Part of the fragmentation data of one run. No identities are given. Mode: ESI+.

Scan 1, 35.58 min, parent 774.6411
- 221.0733 4
- 281.0070 3
- 294.7162 11
- 296.8234 4
- 368.9508 4
- 370.7658 5
- 390.1125 3
- 633.2571 100
- 633.8525 4
- 756.2065 14

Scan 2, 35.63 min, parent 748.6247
- 328.9583 13
- 334.8403 26
- 364.1714 100
- 375.3040 13
- 385.1887 38
- 430.4153 19
- 431.7151 11
- 563.3518 17
- 607.3226 67
- 636.4623 14
- 687.9456 14
- 710.6123 18
- 730.1100 16
- 730.6279 48

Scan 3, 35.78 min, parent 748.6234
- 317.2012 6
- 364.0814 59
- 366.2852 6
- 369.3678 6
- 432.8298 8
- 524.9593 5
- 581.2859 7
- 605.3676 13
- 607.3815 100
- 633.4911 10
- 712.5687 17
- 730.2119 29
- 730.7471 10
- 738.8645 8

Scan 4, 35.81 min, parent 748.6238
- 364.1414 31
- 385.2115 7
- 390.3946 10
- 537.7186 8
- 605.1142 15
- 606.0983 14
- 607.3588 100
- 643.3271 8
- 646.8770 8
- 650.5408 11
- 681.9709 16
- 702.0432 9
- 730.2762 52
- 730.7794 50

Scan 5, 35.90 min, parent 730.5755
- 266.2021 5
- 294.1823 11
- 339.1009 16
- 364.0638 45
- 367.1888 10
- 392.0852 100
- 420.0990 6
- 700.5217 4
- 711.9637 4
- 712.4955 9

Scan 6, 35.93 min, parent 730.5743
- 266.1227 3
- 294.1454 9
- 339.1902 17
- 364.1034 37
- 367.1380 13
- 392.0846 100
- 420.1593 9
- 589.2626 4
- 712.2791 13

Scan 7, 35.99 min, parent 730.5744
- 266.3205 4
- 294.2063 10
- 339.1713 16
- 364.0217 33
- 367.1779 7
- 392.0844 100
- 420.0097 10
- 712.4680 9

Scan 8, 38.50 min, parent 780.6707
- 250.1572 42
- 264.1404 100
- 354.0175 5
- 368.3701 5
- 386.0373 6
- 390.2177 4
- 392.1846 11
- 600.2056 67
- 602.4819 21
- 618.4006 29
- 737.2387 35

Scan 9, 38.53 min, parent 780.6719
- 250.0845 40
- 264.1172 100
- 354.3438 7
- 368.3086 5
- 392.1082 8
- 588.3049 6
- 599.7280 8
- 600.2806 85
- 602.3804 21
- 618.2870 26
- 737.1590 24
- 762.3597 5

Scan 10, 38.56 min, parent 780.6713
- 250.1143 32
- 264.1273 100
- 354.4070 5
- 392.2219 4
- 588.2119 6
- 600.2592 63
- 602.3445 17
- 617.5806 4
- 618.3566 23
- 737.1795 37

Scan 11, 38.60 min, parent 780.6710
- 250.1813 39
- 252.0695 3
- 264.1307 100
- 354.3505 9
- 392.1255 4
- 588.4261 5
- 600.2305 76
- 602.3925 21
- 618.2897 26
- 737.1063 33
- 737.6550 4

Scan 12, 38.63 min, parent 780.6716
- 250.1852 27
- 264.1128 100
- 354.1029 5
- 600.1481 55
- 600.7283 6
- 602.4160 19
- 618.2302 25
- 737.1785 31

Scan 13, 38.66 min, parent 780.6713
- 250.1263 22
- 264.1471 100
- 354.3812 4
- 392.1027 4
- 588.2883 5
- 600.2251 68
- 602.4548 22
- 618.3310 24
- 737.1998 34
- 762.3625 3

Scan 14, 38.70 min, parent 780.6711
- 250.1290 28
- 264.1455 100
- 282.2235 4
- 354.3430 7
- 368.2648 3
- 588.1433 4
- 599.6558 6
- 600.2917 57
- 602.3812 16
- 618.1829 22
- 737.1913 31
- 762.4755 3

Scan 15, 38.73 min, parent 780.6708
- 250.1278 24
- 264.1190 100
- 354.2709 6
- 386.1563 4
- 600.1513 57
- 600.6652 11
- 602.5036 18
- 618.1428 26
- 737.1984 43
- 762.4575 4

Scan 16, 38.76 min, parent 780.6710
- 250.0741 30
- 264.1384 100
- 282.2733 4
- 354.2930 5
- 392.1709 4
- 588.1439 4
- 600.1782 72
- 602.4099 21
- 618.2144 28
- 736.6301 3
- 737.2396 50

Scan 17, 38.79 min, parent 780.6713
- 250.1037 25
- 264.1935 100
- 354.3238 4
- 588.3183 4
- 599.4716 3
- 600.2299 60
- 602.4860 13
- 618.2704 23
- 737.2384 40

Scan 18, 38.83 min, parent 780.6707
- 250.1664 27
- 264.1547 100
- 354.2705 6
- 392.1619 6
- 600.2283 76
- 600.8019 5
- 602.3514 17
- 618.1724 23
- 737.0903 47
- 737.6463 5

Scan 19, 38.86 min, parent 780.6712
- 250.1772 20
- 264.1554 100
- 354.2839 7
- 588.2078 5
- 600.2239 75
- 602.4443 16
- 617.4631 3
- 618.3133 34
- 737.1754 58
- 762.3840 3

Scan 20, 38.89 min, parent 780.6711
- 250.1098 20
- 264.1425 100
- 354.3082 9
- 368.3621 4
- 386.1613 4
- 599.5776 8
- 600.2745 52
- 602.5436 18
- 617.2253 4
- 618.2228 28
- 737.1566 50
- 762.4756 4

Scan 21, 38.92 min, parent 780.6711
- 250.2260 19
- 264.1462 100
- 354.3102 5
- 386.0513 6
- 588.2120 3
- 600.1982 56
- 602.3792 21
- 617.6732 4
- 618.2908 20
- 737.1744 63

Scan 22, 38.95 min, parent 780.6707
- 250.1691 20
- 264.1245 100
- 354.2838 10
- 478.1935 3
- 497.1506 3
- 588.1213 3
- 600.2013 58
- 602.3782 14
- 617.8507 3
- 618.4182 17
- 737.1539 68

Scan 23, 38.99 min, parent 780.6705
- 250.2286 17
- 264.1289 100
- 354.2877 9
- 588.3855 4
- 600.2248 61
- 602.3716 18
- 618.3068 22
- 737.1563 55

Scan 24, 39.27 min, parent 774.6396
- 296.9595 4
- 369.1240 5
- 390.1702 6
- 428.7937 4
- 508.2914 5
- 632.3661 6
- 633.4061 100
- 656.2659 4
- 657.3626 16
- 728.4264 6
- 730.0274 4
- 755.3359 34
- 756.3859 35
- 757.4944 5

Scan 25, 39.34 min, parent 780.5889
- 250.0239 3
- 264.2404 22
- 392.2175 4
- 600.3250 15
- 602.4294 3
- 617.2622 4
- 618.3898 6
- 737.1801 100
- 737.7927 4
- 762.5140 6

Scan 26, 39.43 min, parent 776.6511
- 327.1273 31
- 390.2819 18
- 392.0695 100
- 459.3815 17
- 502.9257 39
- 541.0338 17
- 591.1087 53
- 591.6139 19
- 635.3773 14
- 664.9520 18
- 730.0690 46
- 757.5259 28
- 758.5017 87
- 759.0696 36

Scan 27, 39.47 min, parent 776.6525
- 354.7982 17
- 371.0437 19
- 385.3796 18
- 390.2399 47
- 392.2216 100
- 446.4476 20
- 514.6280 16
- 591.1740 25
- 630.3955 20
- 635.4019 48
- 665.3156 34
- 713.4428 20
- 758.3337 61
- 758.8771 48

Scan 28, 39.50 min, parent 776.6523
- 385.2277 29
- 386.0882 22
- 390.1941 15
- 392.0824 100
- 444.8784 21
- 502.8428 20
- 591.4090 42
- 632.7104 22
- 635.3161 33
- 730.2021 37
- 733.0862 18
- 744.4111 26
- 757.7871 51
- 758.4495 16

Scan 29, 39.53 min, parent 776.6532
- 354.9250 40
- 369.3019 26
- 390.1097 30
- 391.9660 100
- 502.7274 25
- 538.2110 18
- 591.1164 75
- 635.4536 20
- 641.0572 20
- 666.0244 19
- 730.3997 41
- 753.3809 35
- 758.4355 51
- 767.0303 22

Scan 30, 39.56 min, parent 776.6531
- 262.9458 17
- 364.3723 23
- 392.2038 100
- 411.0233 19
- 444.7847 29
- 538.2405 30
- 577.3779 25
- 590.8728 56
- 591.4277 47
- 593.5478 21
- 690.9487 56
- 726.1890 23
- 730.0170 61
- 758.3652 37

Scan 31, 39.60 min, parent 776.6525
- 266.8696 10
- 385.2610 20
- 392.1454 98
- 502.5611 11
- 535.7544 28
- 538.2866 9
- 543.1239 10
- 577.2510 18
- 591.1985 71
- 599.2162 9
- 635.3992 34
- 705.5422 11
- 730.1324 100
- 758.3455 43

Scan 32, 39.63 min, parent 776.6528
- 294.2819 51
- 364.1663 23
- 370.7119 15
- 391.8362 38
- 392.3811 71
- 562.3658 30
- 591.2460 100
- 713.2979 15
- 722.5102 36
- 730.2877 43
- 733.5049 69
- 757.4947 23
- 758.2526 48
- 759.2665 30

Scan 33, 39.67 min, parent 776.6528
- 264.7709 25
- 392.0579 100
- 428.9899 24
- 505.0536 15
- 591.2804 54
- 635.4476 28
- 643.6342 16
- 646.2009 17
- 697.1130 17
- 729.1551 22
- 730.0034 60
- 730.5262 65
- 741.1127 16
- 758.1756 56

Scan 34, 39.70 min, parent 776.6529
- 341.0710 9
- 385.0252 11
- 392.1841 80
- 413.0940 10
- 444.7227 8
- 502.6578 10
- 538.4174 36
- 591.1632 16
- 635.2980 16
- 730.1708 100
- 733.4315 18
- 740.3865 11
- 757.9647 23
- 758.5828 27

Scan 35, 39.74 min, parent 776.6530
- 371.3287 20
- 385.0663 28
- 392.0655 100
- 503.0837 16
- 538.3327 44
- 591.1480 90
- 647.4677 15
- 657.0781 21
- 695.1956 15
- 729.8309 28
- 730.4548 48
- 733.1385 37
- 740.3705 23
- 758.4761 22

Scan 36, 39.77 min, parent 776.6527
- 236.9889 24
- 294.1534 18
- 379.3819 14
- 392.1777 100
- 502.6571 30
- 538.2095 54
- 591.4071 67
- 619.7151 22
- 634.5977 40
- 635.3233 38
- 730.1945 71
- 740.6508 26
- 758.5327 47
- 759.2922 15

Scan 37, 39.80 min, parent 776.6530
- 364.0395 10
- 392.2309 21
- 538.2689 28
- 591.4357 37
- 593.3292 14
- 635.0985 13
- 658.6110 11
- 715.4590 14
- 722.6235 10
- 730.1891 100
- 733.1072 15
- 740.3249 17
- 741.4201 15
- 758.3538 24

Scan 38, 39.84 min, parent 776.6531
- 281.0151 17
- 345.3013 16
- 392.2064 82
- 538.3487 46
- 591.4737 23
- 635.1891 19
- 658.2385 17
- 659.5433 17
- 674.4047 15
- 676.0353 22
- 730.1978 100
- 739.9192 17
- 758.0277 25
- 758.9329 20

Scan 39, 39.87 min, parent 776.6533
- 385.1070 34
- 390.2763 21
- 392.1968 66
- 538.2935 67
- 591.4586 44
- 635.3978 32
- 667.2140 15
- 675.6188 12
- 676.1235 15
- 678.1101 14
- 698.3868 11
- 727.9566 14
- 730.2185 100
- 758.3733 73

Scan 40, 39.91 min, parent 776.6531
- 372.6807 24
- 390.3324 18
- 392.0771 65
- 502.9091 30
- 538.2110 100
- 591.2036 47
- 634.4511 32
- 635.4520 27
- 641.1365 17
- 658.3405 25
- 676.1110 24
- 730.3157 60
- 740.4641 31
- 758.4842 44

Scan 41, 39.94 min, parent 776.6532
- 281.1181 17
- 364.3339 17
- 390.1496 23
- 392.1101 37
- 478.2671 17
- 482.2865 20
- 538.4312 45
- 634.4067 11
- 658.6273 13
- 676.2255 30
- 719.1443 14
- 729.1574 29
- 730.2821 100
- 757.9021 17

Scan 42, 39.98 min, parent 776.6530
- 391.8411 73
- 392.3614 100
- 482.2070 70
- 520.3447 24
- 538.1448 50
- 577.5162 32
- 591.3548 66
- 593.4128 41
- 634.4996 26
- 635.2122 27
- 698.6063 25
- 729.1335 36
- 730.2767 94
- 757.9514 29

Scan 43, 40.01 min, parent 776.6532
- 387.2628 21
- 390.2459 32
- 392.1021 72
- 463.0001 27
- 482.1475 24
- 538.2149 100
- 591.3400 22
- 635.3049 29
- 656.2854 20
- 674.2969 21
- 675.8434 31
- 730.2758 19
- 758.2101 24
- 758.7242 32

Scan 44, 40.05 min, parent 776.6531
- 364.2469 38
- 390.0506 27
- 392.1601 100
- 482.4131 22
- 520.2574 49
- 538.2328 66
- 591.1008 68
- 634.2441 32
- 676.0784 30
- 729.0912 43
- 730.1593 72
- 739.9673 25
- 758.0134 33
- 758.5151 39

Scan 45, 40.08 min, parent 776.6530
- 294.1176 27
- 392.3056 77
- 431.9245 38
- 482.1764 39
- 538.5361 62
- 591.4158 42
- 593.2711 38
- 634.7849 66
- 641.0001 26
- 676.1354 30
- 730.0633 50
- 730.5831 43
- 752.9282 41
- 758.5464 100

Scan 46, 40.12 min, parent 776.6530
- 385.2195 20
- 390.2982 24
- 392.2567 34
- 520.3522 19
- 538.3822 100
- 591.0341 30
- 591.5538 34
- 633.0863 15
- 634.2752 28
- 658.4195 37
- 676.0813 54
- 730.2407 77
- 757.5695 34
- 758.1975 40

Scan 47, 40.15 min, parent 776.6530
- 267.0428 29
- 392.2007 54
- 482.3225 31
- 538.3742 100
- 591.1418 72
- 593.2685 30
- 620.5560 35
- 634.5835 26
- 635.4094 36
- 657.4830 28
- 658.3792 36
- 730.1816 28
- 757.1014 30
- 758.6608 38

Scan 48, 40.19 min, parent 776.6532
- 385.2119 41
- 389.8359 51
- 390.3593 42
- 392.0373 91
- 482.4353 36
- 538.2358 100
- 593.2899 49
- 634.4902 29
- 635.3057 31
- 658.2500 32
- 729.8894 61
- 730.7650 63
- 757.6155 31
- 758.4349 84

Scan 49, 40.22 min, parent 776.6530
- 390.3205 21
- 392.1100 100
- 436.4818 19
- 482.0706 40
- 502.8669 19
- 538.3267 67
- 591.3253 62
- 593.3618 31
- 620.2426 17
- 635.2916 16
- 658.1426 18
- 730.3232 32
- 732.2906 18
- 733.3506 16

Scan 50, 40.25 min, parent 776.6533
- 392.2324 30
- 429.0605 35
- 478.3416 36
- 482.0674 100
- 538.3514 39
- 591.2057 95
- 593.0560 45
- 633.5081 37
- 676.1413 55
- 728.1562 26
- 729.0336 52
- 740.7136 34
- 757.2335 31
- 758.3452 99

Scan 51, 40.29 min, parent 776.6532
- 392.2238 62
- 444.7840 56
- 482.0785 83
- 538.2536 100
- 591.3500 40
- 593.2379 76
- 619.5032 27
- 635.3450 33
- 658.2109 45
- 674.4443 29
- 729.7889 27
- 739.3299 29
- 757.4506 62
- 758.4270 67

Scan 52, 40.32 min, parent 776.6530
- 371.0556 66
- 380.2451 26
- 392.1615 67
- 428.8176 26
- 538.3630 65
- 593.2977 58
- 620.2423 46
- 634.6068 24
- 635.5533 42
- 675.7305 58
- 713.1605 28
- 728.9944 41
- 740.5146 58
- 758.3738 100

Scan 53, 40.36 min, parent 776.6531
- 252.3012 19
- 390.4167 18
- 392.0630 100
- 482.3790 38
- 487.0114 32
- 503.0491 22
- 538.2579 49
- 591.1118 57
- 632.7454 21
- 634.5050 16
- 635.1686 35
- 651.0453 22
- 658.0853 26
- 675.9780 19

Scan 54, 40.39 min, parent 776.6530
- 390.2518 24
- 392.1320 100
- 408.3600 17
- 429.9619 17
- 482.2064 69
- 538.2542 51
- 590.8801 30
- 591.4473 25
- 621.5836 14
- 634.4571 16
- 635.3851 23
- 689.2925 15
- 757.2260 32
- 758.3539 74

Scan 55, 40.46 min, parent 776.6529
- 371.0321 29
- 389.9745 38
- 392.2115 94
- 464.2986 22
- 482.2492 65
- 538.3095 37
- 591.3906 100
- 593.3406 39
- 619.3138 26
- 635.3801 50
- 659.3237 27
- 712.9841 38
- 756.8978 25
- 757.6784 19

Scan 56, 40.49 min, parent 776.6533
- 364.2068 21
- 390.1881 25
- 392.0447 100
- 482.0670 20
- 538.3057 36
- 591.2381 28
- 591.7490 38
- 635.0824 40
- 658.3397 21
- 740.9675 24
- 756.7457 30
- 757.5612 22
- 758.4081 57
- 766.4238 31

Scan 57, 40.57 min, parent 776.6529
- 341.0374 16
- 392.2770 85
- 398.2937 12
- 481.7022 14
- 591.2260 100
- 634.9670 35
- 635.4673 18
- 656.5382 13
- 658.5290 13
- 659.6135 12
- 664.1335 12
- 753.6110 19
- 757.4854 29
- 758.3399 24

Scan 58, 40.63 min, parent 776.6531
- 280.9147 28
- 370.9202 44
- 390.1921 20
- 392.1801 100
- 482.2761 55
- 538.1119 19
- 591.0058 33
- 591.6154 19
- 635.4943 35
- 716.4151 27
- 741.1988 17
- 757.4593 24
- 758.0692 64
- 758.8254 19

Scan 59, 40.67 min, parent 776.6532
- 362.7845 17
- 385.1638 52
- 392.1797 100
- 490.0479 12
- 531.9526 14
- 538.1976 13
- 568.5308 14
- 577.4697 13
- 591.2260 58
- 603.1984 19
- 633.3384 22
- 635.3618 51
- 740.2612 39
- 758.2313 75

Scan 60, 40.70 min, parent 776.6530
- 364.1753 17
- 384.9576 27
- 392.1116 100
- 428.8323 29
- 456.3722 18
- 562.0478 17
- 591.1510 62
- 621.3835 17
- 633.3736 17
- 635.3128 41
- 659.4509 55
- 679.2900 18
- 718.2024 21
- 758.4031 69

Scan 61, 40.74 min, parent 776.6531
- 294.2944 21
- 392.1372 60
- 409.2234 19
- 502.8055 28
- 538.3361 24
- 562.2984 22
- 591.2995 51
- 635.3264 48
- 690.1691 33
- 690.7828 34
- 713.0316 18
- 731.0534 20
- 740.4587 24
- 758.2704 100

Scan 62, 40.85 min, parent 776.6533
- 261.2889 21
- 380.1775 36
- 392.2865 52
- 464.2182 15
- 502.7786 18
- 520.1154 24
- 591.3548 100
- 633.1648 33
- 635.2017 70
- 659.1257 23
- 713.3696 17
- 740.8792 16
- 757.8331 51
- 758.4118 61

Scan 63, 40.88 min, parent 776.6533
- 354.9176 28
- 371.7484 60
- 390.2394 48
- 391.7545 36
- 392.2806 49
- 590.5601 39
- 591.2974 76
- 635.2052 100
- 659.4915 42
- 665.1541 38
- 712.8939 72
- 757.4117 66
- 758.2064 51
- 759.1188 38

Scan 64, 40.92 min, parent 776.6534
- 280.8604 15
- 294.0583 18
- 345.2549 25
- 363.9966 19
- 368.8365 32
- 392.1366 71
- 428.7115 17
- 502.3032 22
- 546.2462 22
- 591.6132 65
- 600.3712 17
- 700.0296 16
- 758.2599 100
- 758.9583 53

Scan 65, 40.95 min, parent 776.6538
- 392.2357 100
- 458.2451 35
- 579.3209 39
- 635.5061 46
- 709.4518 28
- 717.2310 40
- 718.2314 34
- 729.7391 24
- 731.0865 26
- 737.9966 27
- 740.3163 47
- 757.6472 30
- 758.3212 81
- 759.2480 30

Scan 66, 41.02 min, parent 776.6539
- 354.7825 10
- 392.2359 44
- 502.6667 15
- 591.3365 49
- 635.3080 54
- 647.4538 19
- 658.5871 10
- 659.5753 27
- 694.4132 19
- 699.1642 10
- 702.7499 11
- 733.2593 10
- 757.5573 21
- 758.4337 100

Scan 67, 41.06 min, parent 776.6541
- 267.1610 29
- 392.0634 100
- 494.4575 28
- 502.7314 43
- 591.2735 60
- 635.1241 71
- 651.9009 25
- 658.8002 34
- 716.4255 26
- 731.1541 53
- 740.6064 40
- 741.6930 22
- 757.6115 34
- 758.3137 51

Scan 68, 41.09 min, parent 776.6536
- 385.2419 25
- 391.8819 100
- 429.0398 27
- 591.1007 25
- 630.2116 16
- 634.9155 51
- 635.4345 28
- 658.5706 38
- 699.7972 12
- 715.8853 14
- 739.8888 42
- 741.4929 22
- 757.7321 35
- 758.4756 99

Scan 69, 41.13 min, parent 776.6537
- 281.1688 10
- 385.0784 12
- 392.0069 29
- 518.7123 10
- 591.3126 42
- 634.8746 10
- 635.4517 9
- 658.1703 14
- 659.5713 14
- 685.5257 11
- 747.5818 8
- 756.7824 10
- 757.2973 31
- 758.4776 100

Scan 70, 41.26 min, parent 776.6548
- 221.1500 13
- 363.7046 10
- 381.3643 9
- 385.4277 9
- 392.0829 56
- 502.7606 12
- 591.3162 20
- 658.5041 61
- 693.8176 10
- 730.8679 9
- 740.2542 24
- 757.4773 31
- 758.3047 100
- 759.0621 12

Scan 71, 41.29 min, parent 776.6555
- 392.2317 51
- 419.4316 12
- 591.2714 34
- 635.2488 14
- 658.5195 18
- 659.4908 41
- 661.4693 17
- 687.1740 13
- 712.8756 14
- 726.1264 11
- 730.9548 13
- 757.5466 22
- 758.3582 100
- 767.0976 15

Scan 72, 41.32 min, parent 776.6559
- 364.0660 23
- 370.9111 20
- 392.2235 93
- 511.9422 15
- 591.2312 98
- 635.2971 60
- 652.7056 15
- 658.7817 53
- 659.6986 56
- 662.8677 21
- 740.1452 27
- 741.0882 20
- 757.6210 40
- 758.3535 100

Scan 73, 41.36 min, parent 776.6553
- 332.7761 17
- 371.9449 28
- 382.2763 15
- 390.2237 16
- 392.2348 72
- 564.2525 26
- 591.3767 40
- 635.4048 22
- 658.2897 51
- 659.6637 26
- 731.2395 18
- 740.6220 19
- 746.1553 26
- 758.4217 100

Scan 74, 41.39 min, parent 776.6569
- 363.9723 17
- 384.9956 33
- 390.3975 25
- 392.1202 49
- 410.3373 17
- 504.5879 20
- 590.9998 27
- 591.5114 19
- 635.1535 16
- 640.6775 17
- 658.3298 17
- 659.6942 42
- 757.4334 25
- 758.4033 100

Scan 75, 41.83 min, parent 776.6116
- 238.9479 13
- 371.1433 22
- 390.2281 27
- 392.0628 27
- 520.2022 11
- 579.3704 17
- 591.1758 52
- 635.3945 77
- 661.1848 33
- 712.5067 30
- 730.0393 16
- 740.3879 28
- 758.2589 100
- 767.6144 10

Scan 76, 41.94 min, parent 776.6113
- 296.9992 21
- 364.2313 18
- 391.7010 12
- 392.4016 20
- 479.2002 14
- 491.0291 15
- 502.6839 17
- 574.4559 14
- 635.2457 78
- 729.9424 17
- 740.0793 22
- 748.1111 12
- 757.7129 57
- 758.4257 100

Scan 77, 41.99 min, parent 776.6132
- 294.3564 23
- 354.8022 20
- 390.0290 27
- 392.1429 77
- 429.1218 17
- 444.9447 17
- 536.1302 16
- 623.2798 17
- 635.4460 100
- 658.4570 16
- 661.6257 28
- 684.9070 26
- 730.3990 29
- 758.6611 51

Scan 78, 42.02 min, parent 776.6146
- 261.2906 11
- 312.9905 17
- 364.0360 11
- 370.2055 10
- 370.9665 9
- 391.9578 10
- 420.8806 10
- 590.1667 9
- 591.3196 23
- 635.2673 100
- 668.5493 10
- 742.2072 28
- 758.0663 40
- 758.5728 56

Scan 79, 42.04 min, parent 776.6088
- 371.2148 7
- 372.1139 8
- 392.3406 22
- 398.2158 7
- 407.2973 7
- 534.4482 7
- 548.3673 12
- 584.9531 7
- 631.2190 11
- 635.3438 100
- 660.9615 8
- 712.3705 13
- 758.1462 45
- 758.7640 26

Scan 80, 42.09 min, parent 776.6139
- 294.1109 7
- 394.4129 10
- 478.0506 9
- 634.4160 22
- 635.4897 100
- 661.0300 8
- 661.8881 7
- 676.2133 7
- 730.4216 27
- 732.3354 9
- 740.1931 7
- 745.3611 8
- 758.6213 11
- 759.1307 9

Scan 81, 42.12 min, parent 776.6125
- 340.9519 7
- 364.0330 16
- 406.4646 8
- 448.1942 7
- 534.5257 8
- 633.3207 19
- 635.2913 100
- 661.0726 8
- 687.1982 10
- 726.1190 7
- 730.3735 17
- 744.2925 10
- 758.1555 15
- 758.6682 11

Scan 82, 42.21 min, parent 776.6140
- 370.6953 5
- 392.2476 18
- 413.0838 5
- 430.7829 6
- 591.2878 6
- 635.2739 100
- 713.6411 6
- 730.2788 14
- 731.0499 4
- 733.0338 7
- 741.4485 4
- 758.1322 12
- 758.6832 8
- 759.7657 7

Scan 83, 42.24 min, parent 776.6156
- 390.1283 4
- 392.2934 4
- 633.5478 12
- 634.3343 7
- 635.2162 100
- 646.3242 6
- 661.1992 3
- 730.2874 4
- 744.6306 4
- 758.1561 20
- 758.9948 8

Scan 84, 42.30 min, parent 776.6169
- 273.0463 3
- 390.2147 5
- 392.1214 13
- 408.0909 4
- 591.2691 7
- 634.3091 9
- 634.8418 12
- 635.4579 100
- 661.2692 9
- 730.2596 10
- 758.3452 8
- 759.1869 7

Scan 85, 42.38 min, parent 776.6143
- 392.2080 4
- 633.2100 6
- 635.2946 100
- 658.9875 3
- 661.5471 4
- 730.0674 10
- 758.2697 10

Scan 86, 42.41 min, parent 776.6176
- 392.4049 3
- 591.4763 4
- 606.1616 4
- 632.9755 5
- 633.5052 7
- 635.0289 100
- 635.5681 87
- 661.2550 12
- 730.1718 5
- 742.8357 3
- 757.0829 3
- 758.3482 16
- 758.9138 4

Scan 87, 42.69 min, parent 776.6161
- 392.1936 4
- 635.2147 100
- 635.7329 16
- 661.3422 8
- 758.3824 10

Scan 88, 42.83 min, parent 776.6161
- 392.1773 4
- 634.6163 5
- 635.2787 100
- 661.3362 13
- 758.1592 10

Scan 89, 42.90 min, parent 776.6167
- 635.2823 100
- 661.2335 12
- 758.1932 12
- 759.1392 5

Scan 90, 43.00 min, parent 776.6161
- 392.2009 7
- 635.2643 100
- 661.3214 23
- 758.4545 17

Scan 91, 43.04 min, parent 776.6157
- 392.0261 6
- 591.1340 3
- 614.1181 4
- 635.2693 100
- 635.8611 3
- 661.2285 20
- 758.4456 13

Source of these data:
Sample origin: Homo sapiens
Preparation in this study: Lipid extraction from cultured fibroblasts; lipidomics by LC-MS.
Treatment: human cytomegalovirus infection
Material: fibroblast cells
Dataset: MetaboLights MTBLS652 - GNPS Infection-Induced Peroxisome Biogenesis Is a Metabolic Strategy for Herpesvirus Replication
MassIVE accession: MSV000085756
